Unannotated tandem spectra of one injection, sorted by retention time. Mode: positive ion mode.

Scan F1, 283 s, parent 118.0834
Ion m/z | Abundance
----- | -----
74.946 | 0.042
97.523 | 0.125
106.496 | 0.121
118.083 | 1.000

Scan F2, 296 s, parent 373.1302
Ion m/z | Abundance
----- | -----
153.030 | 0.106
171.012 | 0.099
276.952 | 0.074
312.106 | 0.096
326.046 | 0.092
327.056 | 0.160
329.090 | 0.128
330.948 | 0.082
341.055 | 0.085
342.070 | 0.096
344.080 | 0.074
348.661 | 0.117
358.102 | 0.145
373.131 | 1.000

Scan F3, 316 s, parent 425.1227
Ion m/z | Abundance
----- | -----
109.094 | 0.032
130.931 | 0.028
149.072 | 0.048
265.169 | 0.029
288.933 | 0.031
326.992 | 0.033
332.069 | 0.026
372.074 | 0.032
375.904 | 0.031
381.903 | 0.027
395.073 | 0.270
396.081 | 0.063
410.098 | 0.076
425.124 | 1.000

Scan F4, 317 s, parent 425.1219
Ion m/z | Abundance
----- | -----
218.947 | 0.043
242.950 | 0.065
265.923 | 0.065
288.921 | 0.045
305.939 | 0.072
311.029 | 0.067
320.917 | 0.054
327.022 | 0.049
387.907 | 0.052
395.033 | 0.049
395.078 | 0.372
396.075 | 0.141
410.095 | 0.141
425.125 | 1.000

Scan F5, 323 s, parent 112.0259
Ion m/z | Abundance
----- | -----
88.947 | 0.064
90.010 | 0.083
93.015 | 1.000
97.007 | 0.074
98.013 | 0.122
99.019 | 0.240

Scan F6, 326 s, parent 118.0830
Ion m/z | Abundance
----- | -----
105.029 | 0.089
105.531 | 0.119
118.084 | 1.000

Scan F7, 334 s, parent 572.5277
Ion m/z | Abundance
----- | -----
121.064 | 0.095
197.046 | 0.131
248.916 | 0.088
427.001 | 0.147
449.443 | 0.085
472.950 | 0.098
502.418 | 0.091
517.151 | 0.091
526.508 | 1.000
527.008 | 0.150
530.518 | 0.088
551.326 | 0.095
553.447 | 0.098
560.524 | 0.095

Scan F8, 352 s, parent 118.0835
Ion m/z | Abundance
----- | -----
94.935 | 0.091
100.035 | 0.087
118.084 | 1.000

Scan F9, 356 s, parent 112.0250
Ion m/z | Abundance
----- | -----
83.040 | 0.124
84.006 | 0.104
91.004 | 0.104
91.026 | 0.158
93.017 | 0.416
97.003 | 0.153
106.009 | 0.129
112.026 | 1.000

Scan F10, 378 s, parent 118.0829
Ion m/z | Abundance
----- | -----
117.536 | 0.107
118.085 | 1.000

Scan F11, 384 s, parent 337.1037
Ion m/z | Abundance
----- | -----
86.073 | 0.114
151.092 | 0.106
163.998 | 0.122
174.977 | 0.098
195.018 | 0.106
204.991 | 0.078
254.137 | 0.098
254.929 | 0.106
263.003 | 0.082
263.906 | 0.102
276.078 | 0.122
288.017 | 0.073
304.966 | 0.094
337.107 | 1.000

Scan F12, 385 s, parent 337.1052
Ion m/z | Abundance
----- | -----
130.999 | 0.133
149.010 | 0.094
164.982 | 0.086
180.101 | 0.086
227.179 | 0.129
234.819 | 0.090
235.024 | 0.078
246.110 | 0.082
262.982 | 0.070
263.005 | 0.133
289.948 | 0.102
297.136 | 0.121
313.162 | 0.102
337.108 | 1.000

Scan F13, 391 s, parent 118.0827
Ion m/z | Abundance
----- | -----
85.942 | 0.069
86.001 | 0.076
104.034 | 0.110
110.013 | 0.127
118.083 | 1.000

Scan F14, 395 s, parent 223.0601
Ion m/z | Abundance
----- | -----
130.998 | 0.207
148.000 | 0.354
149.008 | 0.268
155.006 | 0.317
178.963 | 0.366
178.993 | 0.207
179.957 | 0.195
181.938 | 0.219
186.029 | 0.451
188.933 | 0.366
195.036 | 0.366
200.962 | 0.195
206.968 | 0.207
209.009 | 1.000

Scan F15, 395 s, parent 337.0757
Ion m/z | Abundance
----- | -----
149.011 | 0.085
169.055 | 0.109
193.009 | 0.090
208.890 | 0.152
214.827 | 0.109
219.096 | 0.052
241.996 | 0.123
244.991 | 0.066
259.936 | 0.095
263.005 | 0.175
271.953 | 0.100
283.058 | 0.128
289.933 | 0.062
337.079 | 1.000

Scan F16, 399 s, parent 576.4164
Ion m/z | Abundance
----- | -----
87.040 | 0.105
89.054 | 0.094
168.032 | 0.090
308.830 | 0.090
397.429 | 0.130
416.172 | 0.090
435.284 | 0.090
460.394 | 0.090
496.826 | 0.094
526.512 | 0.170
536.855 | 0.116
559.384 | 0.148
569.579 | 0.101
576.415 | 1.000

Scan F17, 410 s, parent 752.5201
Ion m/z | Abundance
----- | -----
87.039 | 0.087
89.054 | 0.290
133.084 | 0.187
175.089 | 0.135
177.118 | 0.110
193.024 | 0.081
221.139 | 0.135
295.013 | 0.113
303.228 | 0.100
582.934 | 0.097
673.439 | 0.106
735.495 | 0.161
736.476 | 0.106
752.518 | 1.000

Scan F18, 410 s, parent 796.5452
Ion m/z | Abundance
----- | -----
133.087 | 0.238
167.087 | 0.136
226.959 | 0.131
271.020 | 0.126
365.264 | 0.131
434.885 | 0.121
497.347 | 0.136
609.362 | 0.170
621.803 | 0.126
625.417 | 0.136
704.420 | 0.131
779.522 | 0.170
780.512 | 0.219
796.538 | 1.000

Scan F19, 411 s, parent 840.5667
Ion m/z | Abundance
----- | -----
115.966 | 0.111
131.077 | 0.093
133.084 | 0.373
149.007 | 0.093
231.989 | 0.104
259.111 | 0.093
277.231 | 0.108
315.915 | 0.111
585.392 | 0.097
676.418 | 0.093
694.858 | 0.122
823.522 | 0.108
825.539 | 0.154
840.569 | 1.000

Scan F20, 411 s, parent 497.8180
Ion m/z | Abundance
----- | -----
89.055 | 0.793
133.084 | 1.000
144.079 | 0.293
166.086 | 0.236
177.106 | 0.374
210.112 | 0.431
239.150 | 0.270
254.139 | 0.328
348.213 | 0.247
349.183 | 0.626
349.235 | 0.253
370.225 | 0.535
393.220 | 0.276
489.308 | 0.563

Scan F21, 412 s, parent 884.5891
Ion m/z | Abundance
----- | -----
119.048 | 0.127
149.012 | 0.114
157.039 | 0.123
209.114 | 0.148
221.130 | 0.165
229.099 | 0.119
465.237 | 0.161
509.263 | 0.119
533.755 | 0.119
583.024 | 0.127
716.753 | 0.136
857.502 | 0.140
867.573 | 0.186
884.597 | 1.000

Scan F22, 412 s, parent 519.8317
Ion m/z | Abundance
----- | -----
89.054 | 0.669
133.083 | 1.000
166.090 | 0.433
177.109 | 0.521
188.101 | 0.491
210.116 | 0.513
221.140 | 0.536
232.128 | 0.928
243.163 | 0.342
254.144 | 0.464
276.160 | 0.361
327.205 | 0.403
511.818 | 0.338
519.830 | 0.517

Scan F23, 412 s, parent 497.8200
Ion m/z | Abundance
----- | -----
89.054 | 0.429
133.083 | 1.000
144.077 | 0.217
188.104 | 0.274
199.126 | 0.288
210.114 | 0.314
221.116 | 0.203
232.131 | 0.646
254.142 | 0.350
259.207 | 0.212
277.218 | 0.243
348.220 | 0.261
349.179 | 0.195
481.261 | 0.319

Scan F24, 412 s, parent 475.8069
Ion m/z | Abundance
----- | -----
89.056 | 1.000
90.056 | 0.382
111.070 | 0.343
131.069 | 0.412
133.082 | 0.569
177.106 | 0.912
199.122 | 0.441
232.131 | 0.765
239.146 | 0.480
293.223 | 0.353
305.155 | 0.382
370.745 | 0.382
456.304 | 0.422
467.794 | 0.441

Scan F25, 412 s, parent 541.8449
Ion m/z | Abundance
----- | -----
89.056 | 1.000
133.084 | 0.665
166.091 | 0.530
177.112 | 0.470
188.102 | 0.325
210.115 | 0.300
221.141 | 0.560
243.152 | 0.325
254.137 | 0.405
349.178 | 0.285
508.011 | 0.310
525.292 | 0.365
533.326 | 0.365
541.847 | 0.650

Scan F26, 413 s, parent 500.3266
Ion m/z | Abundance
----- | -----
89.057 | 0.534
133.082 | 0.780
147.085 | 0.339
166.087 | 0.314
177.115 | 1.000
199.119 | 0.771
233.196 | 0.339
254.144 | 0.458
259.212 | 0.500
276.158 | 0.424
304.202 | 0.483
326.206 | 0.398
348.226 | 0.390
497.290 | 0.475

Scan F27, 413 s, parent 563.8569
Ion m/z | Abundance
----- | -----
89.054 | 0.729
133.082 | 1.000
155.099 | 0.394
177.111 | 0.800
210.115 | 0.387
221.139 | 0.452
232.134 | 0.542
243.151 | 0.432
327.208 | 0.374
393.209 | 0.600
525.292 | 0.381
552.870 | 0.575
555.346 | 0.613
555.850 | 0.452

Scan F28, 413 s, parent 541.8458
Ion m/z | Abundance
----- | -----
87.040 | 0.465
133.083 | 0.743
155.095 | 0.514
177.111 | 0.757
210.118 | 0.333
254.145 | 0.472
263.150 | 0.326
273.695 | 0.326
298.173 | 0.375
327.200 | 0.438
498.497 | 0.618
507.503 | 1.000
525.298 | 0.417
539.289 | 0.333

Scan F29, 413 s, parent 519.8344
Ion m/z | Abundance
----- | -----
89.058 | 0.518
133.083 | 1.000
164.106 | 0.266
210.114 | 0.234
232.126 | 0.496
254.137 | 0.329
259.206 | 0.284
276.155 | 0.288
348.230 | 0.270
348.729 | 0.212
349.188 | 0.216
498.491 | 0.302
509.338 | 0.302
511.811 | 0.338

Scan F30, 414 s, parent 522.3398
Ion m/z | Abundance
----- | -----
133.080 | 0.340
175.095 | 0.340
177.110 | 0.875
210.120 | 0.375
221.135 | 1.000
232.135 | 0.431
254.144 | 0.653
298.169 | 0.326
393.210 | 0.410
437.240 | 0.333
481.263 | 0.410
511.840 | 0.396
519.303 | 0.340
519.801 | 0.326

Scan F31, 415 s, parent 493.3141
Ion m/z | Abundance
----- | -----
188.112 | 0.123
209.134 | 0.123
229.065 | 0.107
295.692 | 0.123
363.942 | 0.161
381.183 | 0.095
381.432 | 0.103
384.151 | 0.148
400.212 | 0.086
432.100 | 0.103
442.203 | 0.091
473.243 | 0.132
491.273 | 0.086
493.316 | 1.000

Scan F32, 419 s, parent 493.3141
Ion m/z | Abundance
----- | -----
140.927 | 0.095
188.095 | 0.086
243.154 | 0.104
266.839 | 0.075
332.826 | 0.072
359.191 | 0.107
403.988 | 0.095
421.981 | 0.095
426.852 | 0.084
429.185 | 0.078
448.006 | 0.075
461.525 | 0.107
462.912 | 0.101
493.312 | 1.000

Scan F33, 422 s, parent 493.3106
Ion m/z | Abundance
----- | -----
224.985 | 0.055
243.140 | 0.057
254.139 | 0.089
275.966 | 0.055
371.117 | 0.048
386.929 | 0.073
393.355 | 0.053
414.001 | 0.103
432.165 | 0.057
446.248 | 0.063
475.295 | 0.057
489.063 | 0.061
491.290 | 0.059
493.316 | 1.000

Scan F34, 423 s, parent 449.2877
Ion m/z | Abundance
----- | -----
107.081 | 0.096
191.022 | 0.104
208.943 | 0.137
231.121 | 0.084
236.984 | 0.080
309.728 | 0.096
348.956 | 0.096
370.878 | 0.084
375.210 | 0.096
380.021 | 0.116
385.201 | 0.100
390.936 | 0.088
440.667 | 0.129
449.282 | 1.000

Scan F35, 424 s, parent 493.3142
Ion m/z | Abundance
----- | -----
132.992 | 0.092
147.076 | 0.069
177.108 | 0.101
225.983 | 0.081
228.904 | 0.061
254.147 | 0.142
260.980 | 0.075
266.013 | 0.078
365.031 | 0.116
405.094 | 0.069
466.906 | 0.087
478.824 | 0.066
486.843 | 0.136
493.311 | 1.000

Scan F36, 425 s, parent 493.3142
Ion m/z | Abundance
----- | -----
98.975 | 0.059
101.057 | 0.050
132.985 | 0.045
171.060 | 0.047
279.343 | 0.100
327.028 | 0.052
359.925 | 0.088
379.000 | 0.050
387.253 | 0.059
387.407 | 0.073
398.948 | 0.066
446.875 | 0.052
478.527 | 0.052
493.317 | 1.000

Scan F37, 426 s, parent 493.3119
Ion m/z | Abundance
----- | -----
113.125 | 0.074
127.064 | 0.093
155.066 | 0.133
232.151 | 0.078
259.119 | 0.089
296.885 | 0.096
390.846 | 0.130
417.053 | 0.100
426.951 | 0.081
459.000 | 0.111
460.024 | 0.115
461.725 | 0.104
470.500 | 0.089
493.314 | 1.000

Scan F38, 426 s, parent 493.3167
Ion m/z | Abundance
----- | -----
187.140 | 0.225
233.127 | 0.105
259.067 | 0.097
264.932 | 0.101
290.945 | 0.101
302.883 | 0.109
322.064 | 0.101
356.983 | 0.186
439.457 | 0.101
445.157 | 0.124
457.478 | 0.105
475.123 | 0.101
486.814 | 0.101
493.313 | 1.000

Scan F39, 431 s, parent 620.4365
Ion m/z | Abundance
----- | -----
89.056 | 0.375
134.085 | 0.106
165.087 | 0.110
211.136 | 0.131
235.187 | 0.139
277.213 | 0.257
324.837 | 0.106
376.916 | 0.118
386.224 | 0.122
491.219 | 0.106
568.489 | 0.176
603.409 | 0.253
604.421 | 0.131
620.443 | 1.000

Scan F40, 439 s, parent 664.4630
Ion m/z | Abundance
----- | -----
133.084 | 0.154
147.079 | 0.091
149.094 | 0.073
233.193 | 0.107
253.158 | 0.109
277.218 | 0.079
321.241 | 0.113
322.277 | 0.082
348.888 | 0.070
479.777 | 0.073
572.985 | 0.070
647.438 | 0.204
648.438 | 0.240
664.469 | 1.000

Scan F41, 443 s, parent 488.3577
Ion m/z | Abundance
----- | -----
133.085 | 0.128
177.092 | 0.113
277.229 | 0.121
278.998 | 0.106
326.704 | 0.113
359.203 | 0.317
360.214 | 0.158
377.214 | 0.166
378.930 | 0.113
416.914 | 0.113
451.992 | 0.102
471.333 | 0.574
472.333 | 0.468
488.364 | 1.000

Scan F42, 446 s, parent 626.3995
Ion m/z | Abundance
----- | -----
111.070 | 0.068
121.096 | 0.070
166.088 | 0.075
171.064 | 0.060
172.074 | 0.070
212.888 | 0.080
232.093 | 0.058
251.070 | 0.055
355.874 | 0.055
374.968 | 0.058
398.344 | 0.070
419.225 | 0.055
624.043 | 0.058
626.398 | 1.000

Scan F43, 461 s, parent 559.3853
Ion m/z | Abundance
----- | -----
89.055 | 0.398
121.061 | 0.343
133.084 | 0.449
134.087 | 0.128
147.076 | 0.137
177.111 | 0.192
221.139 | 0.160
233.191 | 0.277
277.216 | 0.487
278.222 | 0.110
321.245 | 0.222
447.274 | 0.215
448.269 | 0.128
559.391 | 1.000

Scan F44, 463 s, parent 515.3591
Ion m/z | Abundance
----- | -----
89.056 | 0.670
121.063 | 0.326
133.085 | 0.761
165.086 | 0.446
177.111 | 0.358
178.113 | 0.267
233.188 | 0.200
234.192 | 0.193
255.143 | 0.182
277.218 | 0.428
277.244 | 0.189
403.236 | 0.758
404.238 | 0.203
515.364 | 1.000

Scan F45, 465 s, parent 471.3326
Ion m/z | Abundance
----- | -----
89.055 | 0.227
113.129 | 0.191
121.060 | 0.386
133.081 | 0.433
147.079 | 0.206
165.087 | 0.195
166.095 | 0.188
221.136 | 0.148
277.219 | 0.412
321.241 | 0.144
359.205 | 1.000
384.285 | 0.184
387.882 | 0.152
471.337 | 0.870

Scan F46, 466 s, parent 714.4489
Ion m/z | Abundance
----- | -----
177.114 | 0.024
199.091 | 0.029
200.098 | 0.022
215.091 | 0.033
216.094 | 0.029
243.113 | 0.025
271.156 | 0.047
279.224 | 0.025
287.147 | 0.038
301.162 | 0.024
391.193 | 0.033
642.365 | 0.024
711.472 | 0.072
714.451 | 1.000

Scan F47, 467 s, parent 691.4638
Ion m/z | Abundance
----- | -----
89.056 | 0.596
133.085 | 0.433
177.112 | 0.515
178.120 | 0.178
209.096 | 0.226
209.117 | 0.226
221.142 | 0.144
233.192 | 0.860
277.215 | 0.726
309.193 | 0.231
321.250 | 0.183
579.333 | 0.250
639.397 | 0.149
691.468 | 1.000

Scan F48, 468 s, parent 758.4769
Ion m/z | Abundance
----- | -----
199.096 | 0.049
243.120 | 0.027
246.106 | 0.033
259.116 | 0.021
274.142 | 0.026
331.176 | 0.022
347.171 | 0.034
391.205 | 0.021
523.293 | 0.030
685.372 | 0.052
754.507 | 0.034
755.537 | 0.042
756.617 | 0.020
758.475 | 1.000

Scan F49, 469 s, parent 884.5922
Ion m/z | Abundance
----- | -----
89.056 | 0.205
121.060 | 0.094
124.076 | 0.059
147.075 | 0.109
165.090 | 0.103
175.098 | 0.073
233.188 | 0.299
233.218 | 0.063
275.241 | 0.065
277.215 | 0.151
784.757 | 0.075
791.373 | 0.063
867.586 | 0.092
884.597 | 1.000

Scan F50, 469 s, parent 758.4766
Ion m/z | Abundance
----- | -----
89.058 | 0.037
199.101 | 0.030
243.130 | 0.072
271.155 | 0.045
420.235 | 0.045
435.213 | 0.028
507.282 | 0.031
523.284 | 0.034
604.849 | 0.027
685.384 | 0.039
754.533 | 0.039
756.137 | 0.029
756.519 | 0.036
758.477 | 1.000

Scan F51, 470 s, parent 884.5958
Ion m/z | Abundance
----- | -----
89.055 | 0.302
121.060 | 0.115
133.086 | 0.155
143.021 | 0.096
149.090 | 0.101
163.077 | 0.099
173.101 | 0.107
233.189 | 0.127
310.874 | 0.096
380.422 | 0.082
636.116 | 0.099
867.583 | 0.085
868.569 | 0.085
884.589 | 1.000

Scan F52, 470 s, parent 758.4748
Ion m/z | Abundance
----- | -----
87.041 | 0.025
133.082 | 0.030
215.091 | 0.025
229.107 | 0.031
243.121 | 0.076
273.133 | 0.024
391.194 | 0.024
456.688 | 0.023
479.250 | 0.027
507.292 | 0.029
651.726 | 0.027
685.328 | 0.031
685.374 | 0.041
758.478 | 1.000

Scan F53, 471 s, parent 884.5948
Ion m/z | Abundance
----- | -----
89.055 | 0.341
105.067 | 0.066
215.091 | 0.069
233.188 | 0.095
277.221 | 0.223
282.842 | 0.075
336.124 | 0.081
347.177 | 0.087
568.128 | 0.084
606.255 | 0.078
867.575 | 0.156
868.571 | 0.078
876.831 | 0.090
884.594 | 1.000

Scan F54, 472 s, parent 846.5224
Ion m/z | Abundance
----- | -----
199.093 | 0.058
230.097 | 0.063
271.157 | 0.063
276.923 | 0.060
287.144 | 0.076
290.148 | 0.060
359.949 | 0.063
419.226 | 0.071
510.910 | 0.060
807.993 | 0.339
825.551 | 0.097
842.568 | 0.127
843.585 | 0.155
846.525 | 1.000

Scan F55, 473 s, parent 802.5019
Ion m/z | Abundance
----- | -----
133.081 | 0.039
232.128 | 0.028
243.125 | 0.031
246.108 | 0.045
287.145 | 0.033
331.173 | 0.030
360.146 | 0.031
375.204 | 0.030
443.923 | 0.026
463.239 | 0.040
551.295 | 0.027
798.539 | 0.079
799.538 | 0.090
802.497 | 1.000

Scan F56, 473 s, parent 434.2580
Ion m/z | Abundance
----- | -----
81.061 | 0.126
121.052 | 0.161
133.081 | 0.276
134.087 | 0.126
166.090 | 0.151
172.853 | 0.126
177.121 | 0.131
268.914 | 0.161
317.132 | 0.151
367.722 | 0.131
406.927 | 0.151
409.739 | 0.161
431.753 | 0.191
434.254 | 1.000

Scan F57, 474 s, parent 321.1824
Ion m/z | Abundance
----- | -----
133.083 | 0.084
146.058 | 0.081
146.881 | 0.071
161.065 | 0.101
163.024 | 0.075
167.022 | 0.071
251.001 | 0.071
251.081 | 0.166
279.966 | 0.101
286.093 | 0.104
293.771 | 0.058
303.120 | 0.071
319.239 | 0.078
321.182 | 1.000

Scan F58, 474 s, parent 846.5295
Ion m/z | Abundance
----- | -----
125.990 | 0.081
133.084 | 0.076
175.096 | 0.062
217.012 | 0.070
246.923 | 0.087
317.912 | 0.062
331.176 | 0.089
419.223 | 0.085
595.333 | 0.081
610.040 | 0.066
808.012 | 0.143
809.007 | 0.130
842.568 | 0.072
846.529 | 1.000

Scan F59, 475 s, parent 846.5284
Ion m/z | Abundance
----- | -----
117.084 | 0.045
245.940 | 0.053
288.152 | 0.038
416.769 | 0.045
523.268 | 0.062
696.037 | 0.039
711.089 | 0.039
774.429 | 0.044
804.628 | 0.042
808.003 | 0.110
842.576 | 0.151
843.307 | 0.045
843.569 | 0.105
846.526 | 1.000

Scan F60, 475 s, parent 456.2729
Ion m/z | Abundance
----- | -----
89.054 | 0.226
166.098 | 0.139
177.110 | 0.117
209.126 | 0.152
250.078 | 0.130
277.217 | 0.165
282.185 | 0.117
289.066 | 0.148
389.710 | 0.191
408.206 | 0.117
412.983 | 0.117
451.241 | 0.187
454.766 | 0.126
456.272 | 1.000

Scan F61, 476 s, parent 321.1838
Ion m/z | Abundance
----- | -----
130.039 | 0.078
130.999 | 0.094
152.806 | 0.088
161.068 | 0.101
169.010 | 0.081
172.959 | 0.078
174.977 | 0.091
183.078 | 0.107
193.994 | 0.104
205.084 | 0.088
243.884 | 0.091
250.970 | 0.085
265.009 | 0.140
321.182 | 1.000

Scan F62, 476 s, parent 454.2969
Ion m/z | Abundance
----- | -----
80.945 | 0.508
89.054 | 0.715
188.100 | 0.746
235.140 | 0.556
243.156 | 0.476
248.134 | 0.445
327.133 | 0.556
372.890 | 0.524
389.230 | 0.651
389.732 | 0.460
441.049 | 0.476
445.274 | 0.476
451.295 | 1.000
452.297 | 0.603

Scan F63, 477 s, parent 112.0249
Ion m/z | Abundance
----- | -----
75.042 | 0.061
88.946 | 0.076
89.000 | 0.189
90.012 | 0.106
93.015 | 1.000
97.006 | 0.227
97.028 | 0.110
98.001 | 0.083
99.016 | 0.106
100.007 | 0.102
102.014 | 0.133
106.010 | 0.102
107.009 | 0.258
112.025 | 0.735

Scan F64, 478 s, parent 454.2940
Ion m/z | Abundance
----- | -----
133.085 | 0.474
188.104 | 1.000
221.136 | 0.544
250.052 | 0.526
321.947 | 0.579
381.911 | 0.474
386.740 | 0.456
389.198 | 0.509
434.355 | 0.474
441.264 | 0.491
445.271 | 0.825
451.273 | 0.842
451.320 | 0.474
452.303 | 0.526

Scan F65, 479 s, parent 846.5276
Ion m/z | Abundance
----- | -----
115.036 | 0.069
132.990 | 0.115
254.980 | 0.071
257.146 | 0.076
266.164 | 0.071
299.164 | 0.067
303.129 | 0.091
359.176 | 0.104
656.682 | 0.089
776.102 | 0.073
808.000 | 0.304
825.554 | 0.089
842.571 | 0.276
846.523 | 1.000

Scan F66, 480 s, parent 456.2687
Ion m/z | Abundance
----- | -----
90.069 | 0.119
117.071 | 0.158
127.038 | 0.134
132.985 | 0.134
133.078 | 0.123
209.119 | 0.225
210.114 | 0.126
243.152 | 0.130
262.129 | 0.138
312.846 | 0.126
328.229 | 0.225
389.729 | 0.202
445.270 | 0.138
456.274 | 1.000

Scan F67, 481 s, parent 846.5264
Ion m/z | Abundance
----- | -----
93.063 | 0.077
141.052 | 0.079
149.084 | 0.101
199.097 | 0.079
277.213 | 0.128
302.160 | 0.089
321.220 | 0.064
595.330 | 0.104
726.251 | 0.074
807.996 | 0.371
842.518 | 0.089
842.574 | 0.168
844.503 | 0.077
846.521 | 1.000

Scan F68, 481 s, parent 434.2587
Ion m/z | Abundance
----- | -----
121.063 | 0.347
135.102 | 0.180
174.997 | 0.173
209.115 | 0.187
243.128 | 0.233
256.957 | 0.173
347.113 | 0.147
375.317 | 0.260
405.257 | 0.180
415.259 | 0.173
416.257 | 0.193
430.921 | 0.147
432.284 | 0.193
434.257 | 1.000

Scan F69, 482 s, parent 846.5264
Ion m/z | Abundance
----- | -----
133.083 | 0.086
228.914 | 0.070
280.163 | 0.068
375.208 | 0.070
523.273 | 0.079
530.875 | 0.075
567.331 | 0.066
733.581 | 0.068
783.791 | 0.079
807.987 | 0.106
842.572 | 0.152
843.579 | 0.143
844.581 | 0.066
846.526 | 1.000

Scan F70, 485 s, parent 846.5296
Ion m/z | Abundance
----- | -----
133.096 | 0.072
178.119 | 0.063
234.988 | 0.065
303.133 | 0.054
313.295 | 0.056
315.186 | 0.070
435.228 | 0.086
451.972 | 0.059
629.888 | 0.059
808.004 | 0.215
842.584 | 0.131
843.573 | 0.269
845.004 | 0.059
846.524 | 1.000

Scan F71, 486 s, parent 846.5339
Ion m/z | Abundance
----- | -----
141.043 | 0.069
199.091 | 0.175
317.181 | 0.077
347.166 | 0.082
376.187 | 0.077
386.954 | 0.069
471.960 | 0.077
505.894 | 0.088
583.970 | 0.146
597.149 | 0.077
639.369 | 0.077
807.998 | 0.218
842.572 | 0.085
846.527 | 1.000

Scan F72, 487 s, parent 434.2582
Ion m/z | Abundance
----- | -----
89.055 | 0.142
158.115 | 0.164
166.085 | 0.129
190.906 | 0.142
213.969 | 0.124
234.931 | 0.164
279.019 | 0.178
298.173 | 0.120
306.157 | 0.142
312.263 | 0.120
357.941 | 0.120
380.663 | 0.133
432.268 | 0.120
434.259 | 1.000

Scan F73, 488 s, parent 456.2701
Ion m/z | Abundance
----- | -----
121.058 | 0.150
161.057 | 0.135
188.106 | 0.170
239.121 | 0.130
303.140 | 0.160
340.711 | 0.130
361.221 | 0.140
363.176 | 0.280
389.195 | 0.165
418.061 | 0.210
445.296 | 0.435
453.276 | 0.150
453.762 | 0.265
456.272 | 1.000

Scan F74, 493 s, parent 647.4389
Ion m/z | Abundance
----- | -----
89.059 | 0.203
133.085 | 0.576
165.091 | 0.241
175.087 | 0.193
177.110 | 0.396
209.115 | 0.260
221.142 | 0.358
233.186 | 0.307
277.216 | 0.208
321.244 | 0.198
404.253 | 0.160
535.310 | 0.557
571.425 | 0.184
647.446 | 1.000

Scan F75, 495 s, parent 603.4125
Ion m/z | Abundance
----- | -----
89.057 | 0.334
133.083 | 0.185
177.115 | 0.178
178.116 | 0.195
221.140 | 0.206
233.187 | 0.230
239.149 | 0.143
277.218 | 0.275
278.217 | 0.233
279.157 | 0.216
321.248 | 0.195
344.892 | 0.112
491.282 | 0.307
603.419 | 1.000

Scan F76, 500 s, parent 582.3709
Ion m/z | Abundance
----- | -----
133.080 | 0.026
155.069 | 0.016
199.093 | 0.027
232.087 | 0.029
259.116 | 0.026
292.872 | 0.016
331.170 | 0.020
355.867 | 0.021
362.004 | 0.018
509.277 | 0.031
546.852 | 0.023
579.424 | 0.023
580.777 | 0.026
582.369 | 1.000

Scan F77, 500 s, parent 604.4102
Ion m/z | Abundance
----- | -----
89.055 | 0.151
121.060 | 0.060
133.083 | 0.131
147.085 | 0.043
165.086 | 0.063
175.095 | 0.052
177.107 | 0.076
221.137 | 0.095
233.191 | 0.171
277.215 | 0.155
278.216 | 0.050
321.248 | 0.056
491.296 | 0.078
604.407 | 1.000

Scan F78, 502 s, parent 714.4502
Ion m/z | Abundance
----- | -----
89.057 | 0.093
127.033 | 0.030
158.890 | 0.028
172.070 | 0.039
215.091 | 0.044
216.090 | 0.039
244.128 | 0.029
271.149 | 0.078
321.271 | 0.045
375.203 | 0.053
641.351 | 0.028
711.496 | 0.046
712.439 | 0.028
714.450 | 1.000

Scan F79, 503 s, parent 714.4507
Ion m/z | Abundance
----- | -----
141.046 | 0.019
155.066 | 0.032
232.091 | 0.027
243.125 | 0.024
276.134 | 0.021
391.187 | 0.021
463.247 | 0.024
478.155 | 0.023
500.261 | 0.027
533.050 | 0.022
693.488 | 0.020
710.513 | 0.028
711.493 | 0.052
714.449 | 1.000

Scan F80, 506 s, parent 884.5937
Ion m/z | Abundance
----- | -----
121.061 | 0.150
133.069 | 0.080
133.088 | 0.080
135.115 | 0.122
145.055 | 0.084
149.091 | 0.136
206.951 | 0.087
233.178 | 0.112
247.195 | 0.073
251.924 | 0.098
594.798 | 0.077
800.241 | 0.077
882.587 | 0.098
884.604 | 1.000

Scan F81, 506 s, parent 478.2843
Ion m/z | Abundance
----- | -----
133.079 | 0.101
157.027 | 0.087
165.080 | 0.081
166.086 | 0.089
177.061 | 0.092
177.106 | 0.087
210.120 | 0.075
242.076 | 0.107
326.211 | 0.124
364.139 | 0.081
405.202 | 0.075
459.301 | 0.098
467.775 | 0.078
478.284 | 1.000

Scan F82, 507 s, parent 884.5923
Ion m/z | Abundance
----- | -----
87.047 | 0.093
89.055 | 0.322
133.084 | 0.574
147.075 | 0.093
196.068 | 0.096
233.179 | 0.170
279.150 | 0.096
397.247 | 0.100
541.660 | 0.096
748.018 | 0.104
760.601 | 0.119
817.461 | 0.119
867.575 | 0.107
884.597 | 1.000

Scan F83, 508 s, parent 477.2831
Ion m/z | Abundance
----- | -----
80.049 | 0.055
133.080 | 0.094
134.090 | 0.050
188.104 | 0.052
221.135 | 0.049
233.078 | 0.052
304.198 | 0.052
405.019 | 0.050
407.247 | 0.055
411.227 | 0.052
467.800 | 0.076
475.279 | 0.113
475.314 | 0.052
477.283 | 1.000

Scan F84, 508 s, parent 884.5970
Ion m/z | Abundance
----- | -----
87.036 | 0.104
89.056 | 0.182
133.104 | 0.104
135.075 | 0.104
150.066 | 0.154
233.190 | 0.162
277.218 | 0.282
463.900 | 0.120
491.020 | 0.108
729.197 | 0.104
793.694 | 0.127
832.630 | 0.147
859.971 | 0.120
884.590 | 1.000

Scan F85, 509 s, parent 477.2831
Ion m/z | Abundance
----- | -----
89.059 | 0.116
121.065 | 0.081
133.088 | 0.124
188.098 | 0.092
215.014 | 0.084
229.988 | 0.105
265.165 | 0.076
276.014 | 0.097
456.881 | 0.084
467.288 | 0.111
467.797 | 0.151
474.344 | 0.100
475.778 | 0.119
477.288 | 1.000

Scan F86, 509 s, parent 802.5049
Ion m/z | Abundance
----- | -----
127.020 | 0.034
155.091 | 0.042
171.064 | 0.065
243.122 | 0.038
276.114 | 0.052
283.172 | 0.043
330.069 | 0.035
434.251 | 0.036
479.262 | 0.037
496.240 | 0.036
798.189 | 0.036
798.504 | 0.048
798.549 | 0.071
802.500 | 1.000

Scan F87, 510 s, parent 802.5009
Ion m/z | Abundance
----- | -----
155.066 | 0.055
243.117 | 0.049
278.218 | 0.034
287.146 | 0.034
331.174 | 0.034
479.252 | 0.035
532.543 | 0.034
580.140 | 0.034
731.825 | 0.040
798.539 | 0.041
798.567 | 0.052
799.508 | 0.034
800.592 | 0.032
802.500 | 1.000

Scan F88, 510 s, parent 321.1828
Ion m/z | Abundance
----- | -----
117.071 | 0.075
149.098 | 0.166
193.899 | 0.083
207.009 | 0.091
209.029 | 0.107
220.925 | 0.091
234.192 | 0.119
238.118 | 0.079
243.987 | 0.079
246.978 | 0.067
289.259 | 0.099
303.125 | 0.043
318.172 | 0.055
321.182 | 1.000

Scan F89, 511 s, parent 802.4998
Ion m/z | Abundance
----- | -----
89.057 | 0.042
199.096 | 0.080
215.086 | 0.041
216.095 | 0.045
233.186 | 0.045
257.133 | 0.042
271.147 | 0.052
435.201 | 0.045
479.240 | 0.055
643.394 | 0.040
730.418 | 0.040
782.530 | 0.045
798.538 | 0.082
802.500 | 1.000

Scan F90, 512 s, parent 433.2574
Ion m/z | Abundance
----- | -----
99.108 | 0.046
171.070 | 0.053
177.112 | 0.062
245.009 | 0.057
283.186 | 0.055
311.250 | 0.055
321.277 | 0.046
340.887 | 0.046
407.206 | 0.048
415.287 | 0.057
422.045 | 0.059
431.259 | 0.070
431.750 | 0.137
433.260 | 1.000

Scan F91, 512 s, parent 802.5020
Ion m/z | Abundance
----- | -----
140.076 | 0.050
165.083 | 0.038
218.074 | 0.042
246.147 | 0.040
251.023 | 0.040
287.148 | 0.046
375.205 | 0.051
479.253 | 0.043
567.293 | 0.045
569.166 | 0.042
644.478 | 0.046
798.553 | 0.167
800.488 | 0.042
802.503 | 1.000

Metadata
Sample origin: Citrus sinensis
Instrument: maXis 4G
Extract: ethanol (100%)
Material: leaf
Dataset: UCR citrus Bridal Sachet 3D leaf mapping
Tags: citrus, orange, HLB, greening, leaf
Accession: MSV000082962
